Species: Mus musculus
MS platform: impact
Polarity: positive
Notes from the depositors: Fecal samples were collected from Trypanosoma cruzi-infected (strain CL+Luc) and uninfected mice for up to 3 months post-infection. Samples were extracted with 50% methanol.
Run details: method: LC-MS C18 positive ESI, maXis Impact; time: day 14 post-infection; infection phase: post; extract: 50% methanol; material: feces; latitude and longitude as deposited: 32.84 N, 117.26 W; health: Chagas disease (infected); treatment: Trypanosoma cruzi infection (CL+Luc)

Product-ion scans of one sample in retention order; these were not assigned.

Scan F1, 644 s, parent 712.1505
117.094 / 148; 175.135 / 146;
233.176 / 96; 313.203 / 74;
380.247 / 79; 389.247 / 108;
409.272 / 86; 417.264 / 104;
438.284 / 83; 446.282 / 104;
447.294 / 95; 475.308 / 101;
482.319 / 73; 496.334 / 77;
504.327 / 100; 505.337 / 103;
562.367 / 91; 563.374 / 95;
579.372 / 77; 621.415 / 85;
679.456 / 115; 712.151 / 1000

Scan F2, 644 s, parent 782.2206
87.049 / 358; 99.085 / 496;
117.095 / 764; 157.127 / 360;
175.136 / 701; 186.127 / 373;
233.176 / 671; 380.249 / 452;
389.253 / 434; 409.269 / 688;
438.287 / 741; 438.789 / 502;
447.293 / 630; 467.310 / 1000;
496.332 / 487; 525.350 / 525;
554.369 / 428; 563.373 / 463;
583.392 / 549; 621.416 / 662;
679.455 / 491; 737.499 / 517

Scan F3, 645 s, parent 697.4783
87.050 / 73; 117.096 / 115;
389.256 / 98; 409.269 / 79;
419.261 / 76; 424.274 / 84;
438.289 / 107; 447.294 / 123;
453.295 / 65; 467.313 / 67;
482.319 / 91; 496.333 / 74;
563.380 / 74; 593.390 / 75;
621.419 / 95; 677.460 / 71;
677.717 / 107; 679.461 / 99;
694.986 / 117; 695.234 / 100;
695.485 / 117; 697.478 / 1000

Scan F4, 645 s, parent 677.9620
99.085 / 103; 117.095 / 212;
175.136 / 169; 313.201 / 104;
351.230 / 127; 389.254 / 139;
431.281 / 130; 438.289 / 119;
467.312 / 112; 496.327 / 152;
496.837 / 139; 505.334 / 139;
525.352 / 195; 525.852 / 124;
547.374 / 143; 554.370 / 169;
554.870 / 129; 583.391 / 118;
612.421 / 120; 621.419 / 119;
635.410 / 104; 677.962 / 1000

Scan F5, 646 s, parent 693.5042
87.049 / 549; 117.095 / 747;
175.137 / 911; 216.925 / 447;
226.954 / 710; 389.251 / 693;
419.263 / 738; 424.274 / 453;
438.291 / 1000; 447.296 / 707;
453.295 / 618; 467.309 / 460;
477.302 / 469; 505.340 / 800;
525.352 / 542; 540.360 / 528;
621.418 / 670; 651.432 / 456;
677.714 / 551; 677.965 / 548;
679.461 / 509; 691.966 / 760

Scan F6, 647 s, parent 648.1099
117.095 / 36; 175.136 / 50;
380.249 / 57; 389.253 / 71;
409.270 / 59; 409.767 / 36;
438.290 / 74; 447.297 / 96;
448.301 / 40; 467.311 / 56;
496.332 / 50; 496.835 / 36;
505.334 / 77; 563.379 / 55;
621.422 / 106; 644.685 / 40;
644.941 / 56; 645.434 / 75;
645.681 / 100; 645.934 / 53;
646.188 / 41; 648.110 / 1000

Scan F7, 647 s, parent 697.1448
117.094 / 56; 175.137 / 51;
226.955 / 44; 389.252 / 40;
409.270 / 46; 419.265 / 40;
424.277 / 65; 447.294 / 64;
453.297 / 43; 453.800 / 40;
467.311 / 49; 482.316 / 50;
505.336 / 39; 563.375 / 40;
621.421 / 63; 651.424 / 49;
677.451 / 40; 677.962 / 39;
679.461 / 65; 695.228 / 42;
695.480 / 47; 697.143 / 1000

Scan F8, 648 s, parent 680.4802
117.095 / 170; 157.127 / 80;
175.136 / 65; 186.128 / 68;
216.925 / 101; 389.250 / 74;
409.269 / 78; 438.291 / 74;
447.295 / 79; 460.801 / 60;
505.335 / 94; 525.351 / 73;
666.454 / 62; 677.462 / 614;
677.710 / 1000; 677.789 / 73;
677.963 / 702; 678.211 / 512;
678.418 / 147; 678.462 / 222;
678.708 / 99; 678.961 / 110

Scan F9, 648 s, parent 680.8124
117.096 / 150; 175.136 / 83;
233.177 / 82; 380.252 / 71;
389.251 / 112; 447.292 / 107;
460.302 / 74; 467.309 / 140;
491.324 / 92; 505.338 / 74;
518.345 / 82; 563.376 / 111;
607.404 / 79; 621.416 / 88;
665.451 / 101; 677.455 / 573;
677.707 / 1000; 677.959 / 801;
678.210 / 466; 678.416 / 141;
678.457 / 262; 678.704 / 145

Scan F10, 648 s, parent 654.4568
117.096 / 656; 158.967 / 428;
175.136 / 652; 186.129 / 625;
215.154 / 424; 216.924 / 728;
226.952 / 978; 373.239 / 531;
388.247 / 1000; 417.262 / 496;
431.278 / 790; 439.280 / 581;
446.284 / 571; 447.295 / 554;
467.309 / 978; 496.339 / 750;
503.340 / 558; 518.351 / 420;
554.871 / 754; 591.392 / 482;
591.893 / 679; 621.427 / 536

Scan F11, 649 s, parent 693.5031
87.049 / 403; 99.085 / 438;
117.094 / 552; 175.135 / 634;
226.954 / 568; 380.245 / 388;
389.252 / 507; 395.246 / 447;
409.768 / 467; 424.276 / 384;
438.291 / 669; 447.297 / 539;
453.297 / 501; 496.330 / 421;
505.334 / 543; 525.351 / 447;
554.371 / 337; 563.373 / 336;
621.419 / 375; 679.454 / 493;
691.462 / 412; 691.973 / 1000

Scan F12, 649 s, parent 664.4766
117.096 / 654; 158.966 / 508;
175.136 / 446; 380.248 / 749;
389.253 / 590; 409.268 / 930;
410.261 / 457; 439.280 / 580;
447.292 / 623; 467.304 / 490;
468.300 / 446; 496.328 / 613;
496.832 / 572; 505.334 / 523;
525.350 / 669; 525.859 / 494;
554.870 / 471; 555.369 / 718;
563.376 / 566; 584.379 / 486;
621.418 / 755; 662.782 / 1000

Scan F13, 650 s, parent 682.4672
117.095 / 75; 373.240 / 56;
375.237 / 65; 389.254 / 58;
402.259 / 85; 438.290 / 56;
447.295 / 75; 460.305 / 58;
460.804 / 50; 467.811 / 47;
489.318 / 51; 496.332 / 57;
505.332 / 69; 518.341 / 48;
563.376 / 68; 621.415 / 62;
665.439 / 47; 666.457 / 44;
679.461 / 96; 680.467 / 49;
680.958 / 51; 682.465 / 1000

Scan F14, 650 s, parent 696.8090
117.094 / 120; 175.136 / 128;
233.175 / 63; 380.248 / 80;
389.250 / 93; 409.269 / 83;
419.259 / 65; 438.286 / 65;
438.793 / 79; 447.294 / 88;
453.294 / 75; 467.306 / 115;
477.300 / 74; 482.313 / 79;
496.328 / 110; 505.341 / 76;
621.416 / 99; 693.213 / 106;
693.463 / 76; 693.712 / 106;
695.227 / 111; 696.807 / 1000

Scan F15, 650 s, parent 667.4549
87.048 / 86; 117.093 / 146;
175.137 / 105; 380.248 / 64;
389.249 / 106; 409.268 / 112;
438.288 / 118; 439.286 / 70;
447.292 / 128; 467.310 / 118;
467.814 / 66; 468.299 / 62;
496.333 / 70; 496.832 / 79;
505.332 / 101; 526.341 / 93;
554.372 / 72; 563.379 / 82;
583.393 / 65; 621.416 / 99;
641.433 / 60; 667.455 / 1000

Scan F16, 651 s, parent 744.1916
99.084 / 736; 117.096 / 907;
157.126 / 802; 175.135 / 907;
216.925 / 833; 389.251 / 775;
424.270 / 597; 438.289 / 570;
439.276 / 604; 447.293 / 729;
468.303 / 582; 555.364 / 566;
563.371 / 647; 679.459 / 736;
724.991 / 744; 725.238 / 946;
725.483 / 1000; 725.738 / 612;
740.496 / 830; 740.832 / 636;
741.498 / 775; 741.843 / 655

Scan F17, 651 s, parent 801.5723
117.095 / 919; 157.123 / 422;
175.135 / 911; 186.127 / 456;
233.177 / 495; 389.249 / 542;
409.267 / 551; 438.292 / 864;
447.295 / 817; 467.311 / 983;
467.811 / 431; 496.332 / 1000;
505.339 / 726; 525.350 / 680;
525.853 / 438; 554.371 / 436;
563.376 / 453; 583.391 / 495;
621.417 / 615; 679.459 / 579;
737.498 / 542; 795.543 / 676

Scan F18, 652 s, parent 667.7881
117.095 / 115; 175.135 / 65;
186.126 / 60; 226.953 / 50;
331.206 / 48; 371.241 / 54;
380.244 / 69; 389.249 / 114;
409.268 / 94; 438.290 / 120;
447.292 / 134; 467.308 / 103;
496.330 / 85; 496.831 / 51;
505.333 / 96; 525.352 / 57;
554.369 / 64; 563.374 / 71;
583.389 / 61; 584.389 / 52;
621.420 / 74; 667.790 / 1000

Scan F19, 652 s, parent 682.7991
117.095 / 91; 175.135 / 91;
389.247 / 76; 402.256 / 73;
409.266 / 90; 431.282 / 125;
433.278 / 114; 438.288 / 111;
447.292 / 82; 460.298 / 120;
467.309 / 63; 496.329 / 62;
505.330 / 113; 518.345 / 65;
549.357 / 66; 607.400 / 81;
621.415 / 79; 666.447 / 104;
679.454 / 79; 680.959 / 66;
681.209 / 148; 682.799 / 1000

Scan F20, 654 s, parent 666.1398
87.049 / 647; 117.096 / 757;
157.112 / 405; 157.124 / 490;
175.135 / 582; 186.128 / 616;
233.176 / 429; 313.202 / 419;
331.210 / 486; 380.247 / 486;
389.253 / 733; 409.268 / 763;
409.773 / 513; 438.289 / 682;
447.293 / 988; 467.311 / 892;
496.333 / 882; 505.336 / 888;
525.351 / 545; 554.374 / 407;
563.375 / 744; 621.421 / 1000

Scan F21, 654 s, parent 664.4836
87.049 / 397; 117.095 / 752;
175.136 / 538; 233.177 / 427;
313.198 / 431; 351.229 / 359;
371.243 / 342; 380.248 / 585;
389.255 / 685; 409.269 / 625;
438.289 / 716; 438.792 / 425;
447.292 / 1000; 467.309 / 654;
467.812 / 325; 496.332 / 721;
505.337 / 561; 525.354 / 610;
554.374 / 527; 563.378 / 694;
583.393 / 340; 621.418 / 833

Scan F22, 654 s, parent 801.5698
99.085 / 459; 117.096 / 1000;
175.136 / 728; 186.126 / 501;
233.180 / 487; 389.252 / 581;
409.267 / 703; 438.289 / 851;
438.794 / 451; 447.294 / 765;
467.308 / 877; 496.333 / 790;
496.835 / 603; 505.336 / 491;
525.354 / 795; 554.373 / 638;
583.396 / 695; 621.422 / 536;
622.425 / 444; 679.464 / 620;
737.502 / 804; 795.554 / 580

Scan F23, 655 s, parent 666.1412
87.049 / 350; 99.084 / 298;
117.094 / 566; 157.125 / 309;
175.137 / 450; 233.178 / 312;
313.199 / 378; 331.210 / 297;
351.232 / 360; 371.239 / 319;
380.246 / 487; 389.251 / 838;
409.269 / 540; 438.291 / 786;
438.795 / 310; 447.294 / 1000;
467.313 / 714; 496.331 / 506;
505.340 / 668; 525.352 / 554;
563.377 / 692; 621.421 / 776

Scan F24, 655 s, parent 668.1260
117.094 / 91; 175.136 / 94;
186.126 / 64; 226.953 / 64;
351.228 / 62; 380.249 / 92;
389.254 / 139; 409.270 / 135;
409.769 / 64; 438.287 / 159;
438.793 / 64; 447.295 / 128;
467.312 / 136; 467.812 / 61;
496.330 / 113; 496.832 / 66;
505.335 / 99; 525.352 / 67;
563.380 / 111; 621.418 / 156;
666.451 / 310; 668.126 / 1000

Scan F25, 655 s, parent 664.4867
87.049 / 380; 117.095 / 724;
175.135 / 473; 226.956 / 317;
313.202 / 312; 351.226 / 420;
371.241 / 360; 380.247 / 713;
389.253 / 604; 409.269 / 669;
438.288 / 709; 438.791 / 298;
447.295 / 1000; 467.313 / 708;
467.815 / 291; 496.333 / 511;
496.837 / 296; 505.334 / 820;
525.354 / 496; 563.378 / 887;
583.398 / 295; 621.424 / 778

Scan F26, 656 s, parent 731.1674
117.095 / 98; 157.124 / 68;
186.127 / 49; 226.953 / 55;
371.246 / 48; 388.245 / 56;
389.249 / 79; 405.246 / 59;
446.294 / 45; 447.295 / 73;
467.312 / 45; 475.309 / 47;
504.330 / 48; 505.333 / 73;
533.348 / 51; 563.380 / 65;
621.418 / 50; 679.458 / 53;
714.482 / 44; 727.978 / 75;
728.477 / 62; 731.165 / 1000

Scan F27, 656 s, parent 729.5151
99.085 / 404; 115.079 / 432;
117.096 / 622; 157.125 / 427;
175.135 / 602; 226.953 / 360;
233.178 / 495; 405.245 / 380;
409.271 / 388; 417.267 / 427;
438.283 / 422; 447.293 / 350;
504.331 / 478; 504.827 / 387;
505.337 / 691; 525.356 / 341;
563.377 / 510; 621.423 / 434;
714.236 / 497; 726.241 / 446;
727.474 / 924; 727.982 / 1000

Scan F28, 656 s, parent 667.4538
87.048 / 46; 117.094 / 95;
157.108 / 37; 175.136 / 63;
186.127 / 46; 313.200 / 40;
331.210 / 41; 380.247 / 90;
389.252 / 108; 409.268 / 103;
409.769 / 41; 438.289 / 107;
447.294 / 143; 467.310 / 82;
467.813 / 41; 496.329 / 74;
505.332 / 104; 525.352 / 61;
554.371 / 44; 563.374 / 84;
621.416 / 75; 667.454 / 1000

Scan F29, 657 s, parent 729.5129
99.084 / 405; 117.095 / 763;
157.124 / 405; 175.136 / 641;
233.178 / 446; 380.250 / 300;
388.245 / 292; 389.254 / 361;
417.263 / 433; 438.287 / 382;
446.286 / 305; 447.291 / 470;
475.310 / 360; 505.328 / 527;
563.376 / 305; 679.457 / 310;
695.455 / 393; 714.229 / 350;
714.487 / 326; 726.491 / 332;
727.472 / 1000; 727.976 / 597

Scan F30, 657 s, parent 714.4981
87.049 / 452; 99.084 / 493;
117.096 / 929; 175.135 / 772;
186.128 / 420; 389.254 / 717;
395.254 / 605; 409.264 / 430;
424.275 / 534; 438.287 / 748;
447.292 / 1000; 467.309 / 501;
482.315 / 585; 505.332 / 986;
511.339 / 528; 563.368 / 560;
621.414 / 536; 651.430 / 395;
679.455 / 805; 709.464 / 426;
711.480 / 477; 711.807 / 489

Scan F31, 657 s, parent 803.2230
117.094 / 116; 157.125 / 76;
175.136 / 115; 186.128 / 80;
380.249 / 92; 389.251 / 90;
409.269 / 110; 438.288 / 141;
447.294 / 109; 467.310 / 152;
496.329 / 156; 496.831 / 92;
505.333 / 114; 525.353 / 157;
554.373 / 101; 563.376 / 97;
583.393 / 82; 583.896 / 73;
621.418 / 77; 737.494 / 96;
795.540 / 150; 803.220 / 1000

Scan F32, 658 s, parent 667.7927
87.049 / 39; 117.096 / 59;
157.108 / 41; 175.136 / 56;
313.200 / 35; 380.248 / 71;
389.254 / 87; 409.269 / 101;
438.292 / 85; 438.792 / 41;
447.293 / 118; 467.311 / 61;
467.816 / 52; 496.333 / 76;
496.833 / 48; 505.338 / 79;
525.351 / 60; 554.371 / 45;
563.377 / 77; 621.421 / 86;
622.426 / 38; 667.793 / 1000

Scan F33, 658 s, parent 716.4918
117.096 / 89; 157.125 / 50;
380.248 / 55; 389.252 / 63;
409.269 / 51; 424.276 / 58;
438.292 / 70; 447.297 / 70;
453.298 / 55; 453.800 / 65;
467.312 / 54; 505.335 / 51;
563.377 / 58; 593.387 / 54;
621.416 / 59; 679.460 / 49;
713.984 / 229; 714.238 / 393;
714.484 / 373; 714.737 / 212;
714.986 / 152; 716.492 / 1000

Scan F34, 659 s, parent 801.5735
117.094 / 889; 175.136 / 525;
186.127 / 490; 233.177 / 526;
380.249 / 516; 389.252 / 482;
409.272 / 681; 438.291 / 1000;
447.296 / 563; 467.310 / 647;
467.814 / 444; 496.333 / 686;
496.835 / 442; 505.332 / 475;
525.356 / 690; 554.373 / 474;
563.375 / 449; 612.414 / 511;
621.418 / 435; 679.462 / 557;
737.500 / 680; 795.543 / 564

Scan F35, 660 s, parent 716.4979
117.096 / 48; 175.138 / 54;
380.250 / 58; 389.254 / 62;
395.253 / 52; 438.295 / 80;
447.296 / 52; 482.317 / 49;
496.334 / 53; 505.336 / 49;
511.338 / 50; 563.380 / 44;
569.383 / 44; 621.419 / 60;
679.464 / 56; 709.479 / 58;
713.987 / 168; 714.236 / 285;
714.485 / 277; 714.742 / 134;
714.992 / 92; 716.495 / 1000

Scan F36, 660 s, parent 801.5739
117.096 / 780; 175.137 / 548;
186.129 / 590; 389.254 / 435;
409.272 / 518; 438.293 / 872;
447.299 / 712; 467.313 / 648;
467.814 / 501; 496.334 / 1000;
496.831 / 524; 505.340 / 642;
525.355 / 621; 525.857 / 484;
554.377 / 597; 563.380 / 468;
583.398 / 475; 612.419 / 442;
621.419 / 675; 679.467 / 441;
737.501 / 561; 795.546 / 733

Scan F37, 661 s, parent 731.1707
87.048 / 53; 115.080 / 49;
157.127 / 54; 175.137 / 53;
226.956 / 86; 347.208 / 59;
389.252 / 92; 409.274 / 69;
417.269 / 64; 446.289 / 53;
447.294 / 71; 467.305 / 64;
496.334 / 55; 505.339 / 55;
637.417 / 49; 727.486 / 81;
727.982 / 117; 728.490 / 62;
728.744 / 63; 729.005 / 68;
729.487 / 52; 731.170 / 1000

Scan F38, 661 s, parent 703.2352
87.050 / 61; 117.098 / 81;
175.136 / 80; 226.958 / 203;
380.252 / 104; 389.247 / 73;
409.270 / 93; 431.283 / 63;
438.289 / 107; 460.308 / 69;
467.312 / 120; 467.821 / 62;
489.325 / 127; 496.334 / 116;
505.339 / 74; 518.345 / 67;
547.372 / 69; 554.377 / 73;
665.453 / 65; 700.817 / 66;
701.484 / 1000; 703.229 / 696

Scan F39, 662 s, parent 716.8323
117.097 / 90; 175.136 / 99;
389.254 / 79; 395.255 / 87;
409.270 / 73; 424.276 / 65;
438.291 / 81; 447.294 / 98;
453.295 / 84; 453.798 / 73;
467.317 / 103; 482.316 / 81;
505.336 / 74; 621.416 / 75;
651.432 / 74; 709.471 / 80;
713.983 / 353; 714.237 / 426;
714.489 / 391; 714.734 / 223;
714.995 / 167; 716.827 / 1000

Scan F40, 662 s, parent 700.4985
117.096 / 783; 175.136 / 505;
226.955 / 958; 233.177 / 541;
389.258 / 388; 409.268 / 336;
431.281 / 503; 438.287 / 425;
447.297 / 329; 460.307 / 450;
467.315 / 439; 489.326 / 468;
491.319 / 334; 505.340 / 352;
525.360 / 463; 563.378 / 363;
583.396 / 317; 607.403 / 363;
679.462 / 518; 681.219 / 317;
698.460 / 1000; 698.963 / 884

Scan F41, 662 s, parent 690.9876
90.982 / 175; 117.095 / 327;
158.968 / 191; 216.928 / 450;
226.957 / 343; 255.160 / 193;
380.247 / 257; 389.257 / 251;
438.289 / 202; 447.295 / 191;
467.309 / 236; 563.380 / 190;
583.400 / 204; 667.464 / 770;
667.794 / 540; 668.134 / 337;
687.138 / 204; 687.475 / 1000;
687.811 / 488; 688.143 / 207;
688.479 / 240; 689.451 / 274

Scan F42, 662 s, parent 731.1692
117.097 / 139; 226.953 / 109;
331.211 / 78; 351.230 / 95;
417.277 / 90; 433.278 / 79;
438.289 / 78; 446.289 / 113;
505.336 / 114; 562.374 / 71;
579.378 / 80; 621.424 / 90;
714.234 / 121; 714.491 / 112;
727.477 / 106; 727.977 / 235;
728.483 / 348; 728.748 / 91;
728.994 / 176; 729.244 / 74;
729.484 / 227; 731.170 / 1000

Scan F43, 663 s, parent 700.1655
99.086 / 460; 117.094 / 681;
158.968 / 520; 175.137 / 880;
226.953 / 964; 233.179 / 359;
402.261 / 415; 409.267 / 518;
431.280 / 551; 438.289 / 496;
447.293 / 882; 460.302 / 524;
489.325 / 471; 496.331 / 378;
505.338 / 482; 525.360 / 362;
547.359 / 352; 549.362 / 373;
563.375 / 586; 665.446 / 482;
679.466 / 547; 698.454 / 1000

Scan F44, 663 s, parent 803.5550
99.085 / 81; 117.096 / 105;
157.127 / 92; 175.135 / 84;
380.250 / 105; 389.254 / 97;
409.267 / 125; 409.771 / 80;
438.292 / 198; 447.296 / 148;
467.313 / 168; 467.815 / 96;
496.333 / 179; 496.835 / 101;
505.334 / 120; 525.354 / 135;
554.372 / 86; 554.877 / 132;
583.396 / 131; 679.458 / 92;
795.549 / 123; 803.559 / 1000

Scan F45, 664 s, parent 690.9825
117.096 / 135; 158.969 / 105;
175.134 / 139; 216.926 / 162;
226.954 / 192; 409.764 / 108;
432.271 / 135; 447.296 / 111;
496.331 / 165; 525.350 / 135;
547.358 / 140; 667.459 / 297;
667.787 / 262; 668.130 / 113;
679.467 / 117; 687.137 / 200;
687.473 / 1000; 687.810 / 590;
688.148 / 109; 688.439 / 106;
688.475 / 123; 689.450 / 248

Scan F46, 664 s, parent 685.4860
87.048 / 625; 117.095 / 668;
175.135 / 570; 216.926 / 458;
226.956 / 391; 233.177 / 445;
244.164 / 318; 389.251 / 462;
438.293 / 328; 447.294 / 784;
467.312 / 419; 505.334 / 373;
563.385 / 324; 621.421 / 315;
679.451 / 514; 681.707 / 341;
681.961 / 525; 682.138 / 790;
682.209 / 508; 682.460 / 1000;
682.799 / 400; 683.131 / 497

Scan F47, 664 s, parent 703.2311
117.095 / 44; 175.137 / 54;
177.118 / 34; 226.954 / 77;
373.238 / 35; 380.252 / 62;
389.254 / 48; 402.260 / 37;
409.266 / 69; 431.284 / 58;
433.281 / 47; 438.287 / 45;
447.297 / 62; 460.306 / 37;
496.327 / 50; 505.338 / 36;
518.347 / 44; 525.352 / 38;
547.363 / 42; 679.464 / 38;
701.480 / 1000; 703.226 / 304

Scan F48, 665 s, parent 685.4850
117.096 / 1000; 175.136 / 537;
186.127 / 429; 216.924 / 409;
226.952 / 352; 233.179 / 412;
389.254 / 454; 409.268 / 463;
409.777 / 310; 438.290 / 833;
447.295 / 577; 467.310 / 429;
496.335 / 391; 505.335 / 319;
525.351 / 368; 621.422 / 535;
679.467 / 578; 680.466 / 310;
681.962 / 507; 682.129 / 363;
682.217 / 319; 682.463 / 650

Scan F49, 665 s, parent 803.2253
117.096 / 91; 175.137 / 86;
380.246 / 83; 409.270 / 112;
438.292 / 152; 438.794 / 90;
447.295 / 94; 467.314 / 127;
467.811 / 89; 496.331 / 115;
496.833 / 91; 505.340 / 99;
525.353 / 164; 554.374 / 113;
554.874 / 86; 563.381 / 81;
583.395 / 126; 621.420 / 97;
679.460 / 94; 737.506 / 114;
795.543 / 115; 803.226 / 1000

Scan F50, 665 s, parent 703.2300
117.095 / 41; 175.137 / 47;
226.953 / 95; 389.253 / 39;
402.263 / 37; 409.270 / 36;
431.283 / 46; 433.280 / 49;
438.293 / 42; 438.791 / 34;
447.299 / 55; 460.305 / 34;
467.314 / 65; 467.816 / 36;
505.335 / 36; 525.353 / 40;
554.376 / 42; 576.385 / 34;
621.418 / 34; 679.462 / 47;
701.481 / 1000; 703.227 / 240

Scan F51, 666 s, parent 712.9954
115.080 / 414; 117.094 / 456;
175.137 / 451; 233.182 / 401;
380.246 / 396; 389.254 / 579;
409.269 / 584; 431.276 / 434;
438.287 / 517; 447.296 / 480;
467.809 / 419; 482.317 / 458;
482.811 / 421; 496.333 / 559;
679.460 / 608; 686.801 / 586;
687.142 / 1000; 687.476 / 830;
692.717 / 594; 709.485 / 697;
709.737 / 470; 710.485 / 478

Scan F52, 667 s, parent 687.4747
117.094 / 94; 175.136 / 90;
186.127 / 87; 233.177 / 79;
313.204 / 76; 380.249 / 130;
389.255 / 121; 409.271 / 175;
409.769 / 90; 438.291 / 138;
447.295 / 129; 467.310 / 180;
496.337 / 140; 496.839 / 75;
505.336 / 133; 525.355 / 118;
554.371 / 113; 563.378 / 87;
621.421 / 123; 679.463 / 161;
685.956 / 68; 687.474 / 1000

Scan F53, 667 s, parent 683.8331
87.049 / 268; 117.095 / 353;
175.136 / 292; 351.227 / 187;
371.244 / 201; 380.250 / 236;
389.254 / 298; 409.269 / 256;
438.290 / 376; 447.294 / 338;
467.312 / 289; 496.331 / 289;
505.336 / 298; 563.378 / 206;
621.415 / 272; 679.461 / 277;
680.963 / 594; 681.216 / 1000;
681.465 / 895; 681.719 / 471;
681.961 / 400; 682.213 / 251

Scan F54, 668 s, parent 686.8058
87.049 / 101; 117.095 / 94;
175.136 / 67; 233.179 / 40;
313.204 / 51; 351.231 / 47;
380.247 / 70; 389.251 / 88;
409.272 / 83; 438.290 / 108;
438.793 / 47; 447.294 / 122;
467.310 / 81; 496.333 / 82;
505.340 / 79; 525.355 / 60;
525.853 / 40; 554.376 / 60;
563.380 / 78; 621.423 / 108;
679.463 / 91; 686.805 / 1000

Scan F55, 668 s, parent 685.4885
87.049 / 764; 117.095 / 1000;
157.125 / 409; 175.137 / 624;
186.127 / 672; 233.177 / 482;
380.250 / 576; 389.253 / 719;
409.271 / 599; 438.289 / 886;
438.794 / 500; 447.297 / 854;
467.312 / 838; 467.812 / 567;
496.328 / 783; 496.841 / 466;
505.339 / 915; 525.350 / 410;
563.376 / 967; 621.422 / 836;
679.460 / 755; 682.454 / 438

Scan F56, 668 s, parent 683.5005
87.050 / 196; 117.096 / 355;
175.137 / 377; 233.178 / 213;
380.247 / 249; 389.253 / 376;
409.270 / 428; 438.290 / 429;
438.792 / 203; 447.295 / 471;
467.315 / 297; 496.835 / 208;
505.338 / 441; 525.858 / 198;
563.380 / 410; 621.424 / 375;
679.462 / 427; 680.963 / 604;
681.216 / 1000; 681.467 / 979;
681.721 / 525; 681.972 / 226

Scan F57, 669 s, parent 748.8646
117.095 / 565; 157.124 / 521;
175.139 / 750; 226.956 / 692;
233.179 / 634; 380.245 / 682;
405.251 / 531; 409.274 / 685;
438.290 / 678; 447.292 / 1000;
467.317 / 973; 475.311 / 764;
504.333 / 887; 505.337 / 585;
521.339 / 507; 563.381 / 675;
591.891 / 541; 679.457 / 641;
695.456 / 599; 729.000 / 572;
737.513 / 548; 745.509 / 562

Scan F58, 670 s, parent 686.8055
87.049 / 70; 117.096 / 81;
175.137 / 69; 186.128 / 67;
313.201 / 46; 351.229 / 45;
371.241 / 45; 380.248 / 88;
389.253 / 71; 409.270 / 88;
409.772 / 55; 438.293 / 96;
447.295 / 93; 467.313 / 101;
467.816 / 45; 496.332 / 69;
505.339 / 90; 525.352 / 54;
563.377 / 78; 621.422 / 95;
679.461 / 109; 686.805 / 1000

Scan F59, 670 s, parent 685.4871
87.049 / 367; 99.086 / 334;
117.095 / 555; 157.126 / 432;
175.136 / 637; 233.177 / 409;
313.202 / 294; 380.248 / 397;
389.253 / 653; 409.270 / 650;
438.292 / 575; 438.794 / 299;
447.293 / 1000; 467.312 / 529;
467.814 / 309; 496.334 / 423;
505.338 / 688; 525.356 / 388;
554.378 / 334; 563.375 / 684;
621.422 / 624; 679.463 / 696

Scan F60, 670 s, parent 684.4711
117.094 / 475; 157.124 / 268;
175.136 / 423; 186.129 / 276;
313.199 / 280; 380.250 / 420;
389.253 / 470; 409.270 / 453;
409.771 / 253; 438.291 / 537;
447.293 / 508; 467.312 / 526;
496.337 / 388; 505.338 / 473;
525.352 / 329; 563.379 / 396;
621.420 / 436; 679.462 / 518;
680.967 / 451; 681.214 / 676;
681.464 / 1000; 681.720 / 547

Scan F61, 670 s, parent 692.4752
87.049 / 79; 117.095 / 82;
133.091 / 77; 175.137 / 85;
216.925 / 103; 226.954 / 119;
409.272 / 137; 438.287 / 70;
447.296 / 88; 460.803 / 77;
467.814 / 89; 491.315 / 71;
496.331 / 116; 496.824 / 77;
505.331 / 84; 525.355 / 101;
554.373 / 89; 577.382 / 81;
621.418 / 77; 689.446 / 75;
690.458 / 72; 692.473 / 1000

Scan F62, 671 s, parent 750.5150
99.085 / 55; 117.096 / 81;
175.136 / 46; 216.926 / 41;
380.249 / 48; 388.245 / 63;
389.250 / 57; 417.270 / 51;
438.294 / 49; 446.286 / 65;
447.296 / 50; 453.300 / 38;
475.311 / 55; 475.814 / 38;
505.336 / 40; 521.333 / 38;
562.385 / 38; 563.377 / 40;
591.390 / 45; 621.414 / 54;
679.471 / 46; 750.517 / 1000

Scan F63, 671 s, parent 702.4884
115.080 / 164; 117.096 / 326;
158.968 / 158; 226.954 / 417;
380.250 / 254; 389.251 / 200;
402.258 / 196; 409.271 / 279;
431.285 / 180; 438.292 / 160;
447.291 / 191; 460.307 / 261;
467.312 / 246; 489.321 / 238;
496.332 / 203; 525.349 / 174;
583.398 / 172; 665.446 / 199;
679.466 / 161; 698.956 / 302;
699.467 / 190; 702.487 / 1000
